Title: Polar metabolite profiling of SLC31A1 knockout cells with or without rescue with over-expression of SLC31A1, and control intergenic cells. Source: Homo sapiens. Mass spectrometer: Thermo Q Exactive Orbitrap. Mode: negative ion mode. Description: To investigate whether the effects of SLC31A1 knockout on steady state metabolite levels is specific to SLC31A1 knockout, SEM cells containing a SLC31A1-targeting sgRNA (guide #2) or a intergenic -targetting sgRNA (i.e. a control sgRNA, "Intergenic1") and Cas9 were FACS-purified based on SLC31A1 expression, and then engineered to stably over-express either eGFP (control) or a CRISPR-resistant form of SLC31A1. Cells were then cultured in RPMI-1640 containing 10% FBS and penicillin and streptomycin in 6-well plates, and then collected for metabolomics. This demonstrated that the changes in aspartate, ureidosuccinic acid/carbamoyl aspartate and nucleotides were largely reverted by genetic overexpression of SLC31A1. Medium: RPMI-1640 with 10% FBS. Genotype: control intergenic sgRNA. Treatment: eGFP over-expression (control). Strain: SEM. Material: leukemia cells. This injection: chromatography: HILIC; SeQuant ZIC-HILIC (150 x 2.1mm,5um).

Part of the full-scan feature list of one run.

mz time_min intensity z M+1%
293.176 5.87 1.4e6 - -
153.991 5.87 1.3e6 - -
133.041 5.87 1.3e6 - -
343.967 5.87 1.1e6 - -
99.020 5.87 1.1e6 - -
90.028 5.87 9.9e5 - -
428.933 5.87 8.5e5 - -
154.963 5.87 8.3e5 - -
240.089 5.87 7.8e5 - -
594.051 5.87 6.7e5 - -
395.054 5.87 6.7e5 - -
164.018 5.87 6.1e5 - -
83.025 5.90 4.5e6 - -
134.036 5.90 3.8e6 - -
136.052 5.90 3.7e6 - -
178.992 5.90 3.7e6 - -
351.980 5.90 3.6e6 - -
171.068 5.90 3.4e6 - -
130.041 5.90 3.4e6 - -
175.063 5.90 3.4e6 - -
91.030 5.90 3.3e6 - -
120.057 5.90 2.8e6 - -
133.052 5.90 2.7e6 - -
150.067 5.90 2.6e6 - -
162.067 5.90 2.5e6 - -
137.036 5.90 2.4e6 - -
123.056 5.90 2.1e6 - -
229.977 5.90 2.1e6 - -
124.052 5.90 1.8e6 - -
184.063 5.90 1.8e6 - -
410.960 5.90 1.7e6 - -
189.078 5.90 1.7e6 - -
218.028 5.90 1.6e6 - -
108.020 5.90 1.6e6 - -
147.068 5.90 1.5e6 - -
461.983 5.90 1.5e6 - -
166.062 5.90 1.4e6 - -
225.090 5.90 1.4e6 - -
81.046 5.90 1.3e6 - -
641.945 5.90 1.3e6 - -
228.089 5.90 1.2e6 - -
146.036 5.90 1.2e6 - -
98.025 5.90 1.2e6 - -
97.041 5.90 1.2e6 - -
110.036 5.90 1.1e6 - -
395.178 5.90 1.1e6 - -
247.011 5.90 1.0e6 - -
92.025 5.90 1.0e6 - -
394.762 5.90 1.0e6 - -
197.977 5.90 1.0e6 - -
230.068 5.90 9.1e5 - -
199.991 5.90 8.6e5 - -
237.090 5.90 8.4e5 - -
255.100 5.90 7.6e5 - -
100.986 5.90 6.9e5 - -
152.035 5.90 6.7e5 - -
236.998 5.90 6.6e5 - -
111.056 5.90 6.4e5 - -
153.031 5.90 6.4e5 - -
366.987 5.90 5.9e5 - -
321.001 5.90 5.9e5 - -
198.986 5.90 5.6e5 - -
168.984 5.93 3.8e6 - -
261.973 5.93 6.7e5 - -
224.998 5.93 6.2e5 - -
291.009 5.95 7.9e5 - -
80.965 5.98 4.7e6 - -
462.919 5.98 3.4e6 1 19
729.996 5.98 1.5e6 - -
84.332 5.98 1.4e6 - -
349.014 5.98 1.1e6 - -
80.780 5.98 1.1e6 - -
277.995 5.98 8.8e5 - -
88.004 5.98 8.7e5 - -
307.004 5.98 7.8e5 - -
275.029 5.98 7.2e5 - -
173.047 5.98 7.2e5 - -
594.981 5.98 6.3e5 - -
91.030 6.01 2.0e6 - -
154.002 6.01 1.2e6 - -
177.078 6.01 9.1e5 - -
257.993 6.01 8.8e5 - -
179.005 6.01 6.4e5 - -
303.045 6.01 6.0e5 - -
214.073 6.01 5.6e5 - -
303.020 6.02 1.0e6 - -
365.993 6.03 1.5e6 - -
247.027 6.03 8.0e5 - -
135.056 6.03 6.6e5 - -
286.920 6.03 5.8e5 - -
95.014 6.03 5.7e5 - -
728.995 6.09 4.2e6 - -
207.023 6.09 9.1e5 - -
593.978 6.11 2.0e6 - -
425.989 6.11 1.6e6 1 15
384.976 6.11 1.3e6 - -
464.005 6.11 8.8e5 - -
395.008 6.11 8.2e5 - -
275.029 6.11 8.1e5 - -
275.001 6.11 7.8e5 - -
362.970 6.11 6.6e5 - -
362.975 6.11 6.0e5 - -
363.017 6.11 5.7e5 - -
125.036 6.16 9.6e5 - -
247.027 6.16 7.4e5 - -
108.021 6.16 6.6e5 - -
184.063 6.16 6.0e5 - -
200.998 6.27 4.1e6 - -
169.008 6.27 1.7e6 - -
176.056 6.27 1.2e6 - -
464.005 6.27 9.6e5 - -
154.003 6.27 7.8e5 - -
277.996 6.27 6.6e5 - -
394.916 6.27 6.1e5 - -
91.030 6.30 1.5e6 - -
109.041 6.32 4.7e6 1 7
145.052 6.32 3.8e6 - -
148.052 6.32 3.7e6 - -
122.036 6.32 3.5e6 - -
171.068 6.32 3.4e6 - -
157.052 6.32 2.9e6 - -
131.036 6.32 2.9e6 - -
134.036 6.32 2.7e6 - -
130.041 6.32 2.7e6 - -
121.052 6.32 2.5e6 - -
172.958 6.32 2.5e6 - -
186.046 6.32 2.5e6 - -
159.068 6.32 2.3e6 - -
118.041 6.32 2.3e6 - -
255.233 6.32 2.2e6 1 12
163.063 6.32 2.2e6 - -
175.063 6.32 2.1e6 - -
277.944 6.32 2.0e6 - -
203.083 6.32 2.0e6 - -
150.067 6.32 1.7e6 - -
133.052 6.32 1.7e6 - -
119.025 6.32 1.6e6 - -
162.067 6.32 1.5e6 - -
189.078 6.32 1.5e6 - -
147.068 6.32 1.5e6 - -
187.063 6.32 1.4e6 - -
160.052 6.32 1.4e6 - -
144.057 6.32 1.3e6 - -
161.047 6.32 1.2e6 - -
202.074 6.32 1.1e6 - -
146.036 6.32 1.1e6 - -
108.020 6.32 1.1e6 - -
173.047 6.32 1.1e6 - -
177.078 6.32 1.1e6 - -
228.089 6.32 1.0e6 - -
149.047 6.32 1.0e6 - -
232.925 6.32 9.9e5 - -
172.063 6.32 9.8e5 - -
173.083 6.32 9.6e5 - -
186.079 6.32 9.3e5 - -
133.041 6.32 9.2e5 - -
176.047 6.32 8.9e5 - -
174.067 6.32 8.4e5 - -
200.058 6.32 8.3e5 - -
226.074 6.32 8.1e5 - -
152.047 6.32 8.1e5 - -
255.100 6.32 7.8e5 - -
123.020 6.32 7.6e5 - -
164.047 6.32 7.6e5 - -
120.020 6.32 7.1e5 - -
116.026 6.32 7.0e5 - -
185.083 6.32 6.9e5 - -
135.057 6.32 6.8e5 - -
244.084 6.32 6.3e5 - -
151.051 6.32 6.3e5 - -
242.105 6.32 6.1e5 - -
241.085 6.32 6.0e5 - -
283.264 6.32 5.8e5 - -
231.983 6.32 5.8e5 - -
157.062 6.35 8.0e5 - -
761.968 6.38 8.6e5 - -
154.058 6.40 1.5e6 - -
91.030 6.40 1.3e6 - -
148.044 6.40 1.3e6 - -
146.072 6.40 7.9e5 - -
303.020 6.40 6.8e5 - -
183.013 6.56 9.0e5 - -
139.051 6.61 1.1e6 - -
303.020 6.66 6.7e5 - -
372.958 6.66 6.4e5 - -
245.971 6.67 4.9e6 - -
303.975 6.67 4.7e6 - -
273.977 6.67 4.6e6 - -
625.950 6.67 4.5e6 1 22
275.980 6.67 4.2e6 - -
416.948 6.67 3.9e6 1 21
228.013 6.67 3.7e6 - -
812.921 6.67 3.6e6 1 32
231.983 6.67 3.0e6 - -
87.885 6.67 2.8e6 - -
98.743 6.67 2.5e6 - -
261.949 6.67 2.3e6 - -
231.989 6.67 2.2e6 - -
261.980 6.67 2.2e6 - -
131.036 6.67 2.0e6 - -
641.945 6.67 2.0e6 - -
398.957 6.67 1.9e6 - -
107.991 6.67 1.8e6 - -
232.974 6.67 1.6e6 - -
185.969 6.67 1.6e6 - -
151.981 6.67 1.6e6 - -
87.883 6.67 1.5e6 - -
343.967 6.67 1.4e6 - -
410.961 6.67 1.4e6 - -
395.174 6.67 1.2e6 - -
160.052 6.67 1.2e6 - -
427.940 6.67 9.9e5 - -
230.982 6.67 9.7e5 - -
301.011 6.67 8.9e5 - -
91.030 6.67 8.7e5 - -
161.047 6.67 8.6e5 - -
135.986 6.67 8.5e5 - -
321.985 6.67 8.4e5 - -
428.933 6.67 8.4e5 - -
166.062 6.67 8.4e5 - -
135.020 6.67 8.1e5 - -
201.982 6.67 7.8e5 - -
156.001 6.67 7.5e5 - -
189.078 6.67 7.5e5 - -
593.959 6.67 7.2e5 - -
380.987 6.67 7.2e5 - -
127.051 6.67 7.0e5 - -
173.083 6.67 7.0e5 - -
154.963 6.67 6.5e5 - -
237.125 6.67 6.4e5 - -
432.921 6.67 6.0e5 - -
292.965 6.67 6.0e5 - -
177.078 6.67 5.9e5 - -
237.090 6.67 5.8e5 - -
156.996 6.67 5.8e5 - -
194.987 6.67 5.7e5 - -
162.002 6.67 5.7e5 - -
194.906 6.69 6.1e5 - -
395.008 6.72 6.7e5 - -
498.951 6.75 5.6e5 - -
83.025 6.80 2.7e6 - -
122.025 6.91 1.6e6 - -
273.976 6.91 6.2e5 - -
121.030 6.91 5.9e5 - -
812.921 6.93 2.1e6 1 39
303.020 6.93 9.8e5 - -
834.903 6.93 9.3e5 - -
87.885 6.93 7.6e5 - -
395.008 6.93 5.8e5 - -
261.981 6.93 5.7e5 - -
201.026 6.96 8.5e5 - -
434.129 6.99 1.3e6 - -
163.025 7.01 1.8e6 - -
468.964 7.01 9.6e5 - -
150.017 7.01 6.0e5 - -
342.983 7.01 5.6e5 - -
386.973 7.03 2.5e6 1 18
229.959 7.03 7.3e5 - -
120.999 7.04 4.3e6 - -
752.972 7.04 3.9e6 1 28
351.012 7.04 3.2e6 1 17
87.009 7.04 3.2e6 - -
730.990 7.04 2.4e6 - -
782.946 7.04 2.3e6 1 41
464.917 7.04 2.2e6 1 29
774.959 7.04 2.0e6 1 49
595.977 7.04 1.9e6 1 28
378.988 7.04 1.9e6 - -
291.008 7.04 1.8e6 - -
117.019 7.04 1.7e6 - -
173.009 7.04 1.6e6 - -
292.011 7.04 1.3e6 - -
153.031 7.04 1.3e6 - -
760.964 7.04 1.1e6 - -
91.249 7.04 1.1e6 - -
389.012 7.04 1.0e6 - -
133.014 7.04 9.7e5 - -
368.982 7.04 9.5e5 - -
318.064 7.04 8.9e5 - -
291.053 7.04 8.9e5 - -
567.020 7.04 7.8e5 - -
201.041 7.04 7.4e5 - -
74.025 7.04 7.3e5 - -
255.996 7.04 7.3e5 - -
349.059 7.04 7.3e5 - -
261.042 7.04 6.5e5 - -
309.047 7.04 6.3e5 - -
804.927 7.04 6.0e5 - -
130.015 7.04 6.0e5 - -
335.017 7.06 1.9e6 1 11
141.031 7.07 4.8e6 - -
191.020 7.07 4.1e6 - -
193.035 7.07 3.7e6 - -
89.025 7.07 3.5e6 - -
241.021 7.07 2.6e6 1 11
150.002 7.07 1.9e6 - -
174.041 7.07 1.7e6 - -
139.999 7.07 1.7e6 - -
167.005 7.07 1.5e6 - -
116.035 7.07 1.4e6 - -
122.007 7.07 1.3e6 - -
245.972 7.07 1.3e6 - -
365.010 7.07 1.1e6 - -
119.035 7.07 1.1e6 - -
140.986 7.07 1.0e6 - -
123.020 7.07 7.6e5 - -
162.041 7.07 7.6e5 - -
395.063 7.07 7.1e5 - -
123.015 7.07 7.0e5 - -
247.027 7.07 6.7e5 - -
275.041 7.07 6.6e5 - -
365.029 7.07 6.4e5 - -
381.970 7.07 5.9e5 - -
229.986 7.09 4.0e6 1 13
277.944 7.09 1.5e6 - -
197.031 7.09 1.1e6 - -
125.036 7.09 9.6e5 - -
260.981 7.09 7.4e5 - -
303.020 7.09 6.8e5 - -
273.977 7.09 6.6e5 - -
303.975 7.09 6.2e5 - -
527.008 7.12 6.7e5 1 20
409.977 7.14 2.1e6 1 16
277.037 7.14 1.5e6 1 6
105.019 7.15 2.1e6 - -
349.980 7.15 6.2e5 - -
244.015 7.17 1.8e6 - -
259.027 7.17 6.5e5 - -
71.014 7.20 2.6e6 - -
162.013 7.20 2.3e6 1 15
114.056 7.20 1.9e6 - -
556.982 7.20 1.7e6 - -
363.038 7.22 2.0e6 - -
323.026 7.23 2.9e6 1 11
305.032 7.23 2.8e6 1 8
387.938 7.23 2.7e6 1 22
192.052 7.23 1.4e6 - -
243.932 7.23 8.2e5 - -
360.972 7.23 6.6e5 - -
151.026 7.23 6.4e5 - -
304.036 7.25 7.2e5 - -
260.993 7.27 4.7e6 1 14
229.987 7.27 4.1e6 1 10
362.994 7.27 3.5e6 1 15
394.993 7.27 3.0e6 - -
394.939 7.27 2.7e6 1 18
276.988 7.27 2.1e6 - -
275.980 7.27 1.4e6 - -
273.977 7.27 1.3e6 - -
303.020 7.27 1.2e6 - -
303.975 7.27 1.2e6 - -
395.000 7.27 1.2e6 - -
261.981 7.27 9.4e5 - -
269.039 7.27 7.9e5 1 20
277.996 7.27 6.7e5 - -
277.944 7.27 6.5e5 - -
398.967 7.27 6.4e5 - -
228.013 7.27 5.8e5 - -
321.986 7.27 5.8e5 1 11
126.905 7.28 4.1e6 - -
394.945 7.28 1.9e6 - -
834.903 7.28 5.7e5 - -
204.051 7.33 1.7e6 - -
191.020 7.33 1.5e6 - -
129.019 7.33 1.1e6 - -
233.030 7.36 1.4e6 - -
298.003 7.38 9.2e5 - -
494.891 7.39 4.4e6 1 27
242.028 7.39 3.4e6 1 15
152.996 7.39 2.3e6 - -
245.039 7.39 1.8e6 - -
331.012 7.39 1.5e6 - -
303.020 7.39 1.2e6 - -
273.977 7.39 1.1e6 - -
228.013 7.39 1.1e6 - -
133.052 7.39 1.0e6 - -
275.980 7.39 9.8e5 - -
131.036 7.39 9.8e5 - -
303.975 7.39 8.9e5 - -
166.054 7.39 8.6e5 - -
231.982 7.39 7.4e5 - -
274.001 7.39 7.2e5 - -
351.979 7.39 7.0e5 - -
155.046 7.39 6.6e5 - -
153.992 7.39 6.2e5 - -
148.994 7.39 5.8e5 - -
261.996 7.39 5.7e5 - -
121.052 7.41 1.1e6 - -
145.052 7.41 9.3e5 - -
130.041 7.41 7.2e5 - -
163.063 7.41 7.0e5 - -
147.068 7.41 6.2e5 - -
120.070 7.44 2.5e6 - -
297.912 7.49 7.0e5 - -
276.988 7.51 2.2e6 - -
416.948 7.51 2.0e6 - -
275.980 7.51 1.6e6 - -
303.020 7.51 1.5e6 - -
273.977 7.51 1.2e6 - -
261.981 7.51 9.9e5 - -
